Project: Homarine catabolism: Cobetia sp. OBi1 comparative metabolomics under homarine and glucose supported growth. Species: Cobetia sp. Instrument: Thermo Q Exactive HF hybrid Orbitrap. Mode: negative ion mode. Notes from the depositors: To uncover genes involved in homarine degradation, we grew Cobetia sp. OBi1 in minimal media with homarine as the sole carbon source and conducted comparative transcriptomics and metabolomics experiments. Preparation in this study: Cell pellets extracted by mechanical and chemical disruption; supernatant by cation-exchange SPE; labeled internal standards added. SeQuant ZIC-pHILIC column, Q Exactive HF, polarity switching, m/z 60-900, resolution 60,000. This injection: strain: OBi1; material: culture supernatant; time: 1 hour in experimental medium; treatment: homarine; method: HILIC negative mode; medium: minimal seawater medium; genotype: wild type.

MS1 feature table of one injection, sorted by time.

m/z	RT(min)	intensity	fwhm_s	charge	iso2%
157.011	14.87	8.7e4	21	-	-
136.942	14.89	5.2e4	18	-	-
195.992	14.90	2.4e5	12	-	-
139.051	14.90	5.8e4	15	-	-
227.202	14.93	5.7e4	8	-	-
159.011	14.95	6.0e4	29	-	-
118.470	14.97	9.9e4	10	-	-
65.013	14.98	3.8e5	4	-	-
96.969	14.98	2.0e5	16	-	-
99.019	14.98	1.5e5	25	-	-
69.008	14.98	1.0e5	34	-	-
212.132	14.98	8.2e4	13	-	-
140.046	14.98	7.8e4	22	-	-
115.003	15.00	6.0e4	74	-	-
128.035	15.00	5.4e4	11	-	-
406.904	15.03	5.7e4	21	-	-
61.998	15.04	1.9e5	19	-	-
158.016	15.04	6.4e4	44	-	-
238.949	15.04	5.9e4	34	-	-
234.872	15.04	5.9e4	11	-	-
121.040	15.07	1.2e5	8	-	-
160.051	15.07	7.3e4	7	-	-
152.046	15.07	6.8e4	24	-	-
110.043	15.07	5.3e4	8	-	-
237.871	15.09	7.8e4	10	-	-
240.871	15.09	7.3e4	15	-	-
160.892	15.09	5.1e4	11	-	-
166.050	15.09	5.1e4	11	-	-
162.067	15.11	1.3e5	7	-	-
175.062	15.12	1.9e5	7	-	-
162.893	15.12	5.9e4	18	-	-
188.954	15.14	4.9e4	12	-	-
277.072	15.14	4.8e4	13	-	-
213.074	15.15	2.7e5	7	-	-
157.011	15.15	7.6e4	10	-	-
76.003	15.15	6.8e4	12	-	-
293.177	15.17	5.2e4	25	-	-
172.970	15.18	2.9e5	243	-	-
154.959	15.18	1.9e5	265	-	-
67.029	15.18	1.1e5	63	-	-
72.992	15.18	5.1e4	10	-	-
212.018	15.20	5.8e4	31	-	-
157.087	15.20	5.5e4	16	-	-
239.088	15.20	4.9e4	10	-	-
96.969	15.21	1.8e5	25	-	-
212.132	15.21	6.4e4	6	-	-
143.071	15.21	6.3e4	47	-	-
113.024	15.21	4.7e4	39	-	-
159.011	15.23	5.4e4	13	-	-
136.941	15.26	5.4e4	30	-	-
152.046	15.26	5.2e4	6	-	-
172.007	15.26	5.1e4	52	-	-
61.027	15.29	7.2e4	33	-	-
174.974	15.29	5.0e4	22	-	-
66.009	15.31	1.9e5	5	-	-
203.094	15.31	6.3e4	9	-	-
134.072	15.31	6.1e4	6	-	-
165.078	15.31	5.5e4	6	-	-
120.056	15.32	3.6e5	4	-	-
105.045	15.32	3.1e5	6	-	-
121.051	15.32	3.1e5	10	-	-
131.036	15.32	3.0e5	4	-	-
130.040	15.32	2.9e5	5	-	-
92.024	15.32	2.8e5	7	-	-
118.040	15.32	2.7e5	9	-	-
163.062	15.32	2.7e5	5	-	-
171.067	15.32	2.7e5	4	-	-
134.035	15.32	2.5e5	6	-	-
157.051	15.32	2.4e5	6	-	-
150.067	15.32	2.3e5	6	-	-
122.035	15.32	2.2e5	7	-	-
133.051	15.32	2.1e5	5	-	-
159.067	15.32	2.1e5	7	-	-
86.024	15.32	2.0e5	83	-	-
95.024	15.32	1.8e5	5	-	-
123.056	15.32	1.8e5	8	-	-
186.078	15.32	1.6e5	9	-	-
162.067	15.32	1.5e5	5	-	-
177.078	15.32	1.2e5	6	-	-
61.003	15.32	7.8e4	7	-	-
157.011	15.32	7.8e4	18	-	-
173.083	15.32	6.3e4	19	-	-
147.067	15.34	1.8e5	8	-	-
172.062	15.34	1.1e5	15	-	-
160.051	15.34	1.1e5	10	-	-
198.079	15.34	1.1e5	8	-	-
133.040	15.34	8.8e4	12	-	-
191.489	15.37	9.6e4	17	-	-
212.132	15.38	5.2e4	10	-	-
214.081	15.40	2.4e5	5	-	-
131.036	15.43	1.9e5	6	-	-
272.918	15.43	5.0e4	7	-	-
134.972	15.43	4.8e4	18	-	-
144.975	15.45	6.2e4	15	-	-
223.987	15.50	6.4e4	10	-	-
216.089	15.50	5.4e4	9	-	-
146.072	15.51	7.2e4	9	-	-
89.013	15.51	5.2e4	9	-	-
121.051	15.53	2.2e5	6	-	-
122.035	15.53	2.2e5	6	-	-
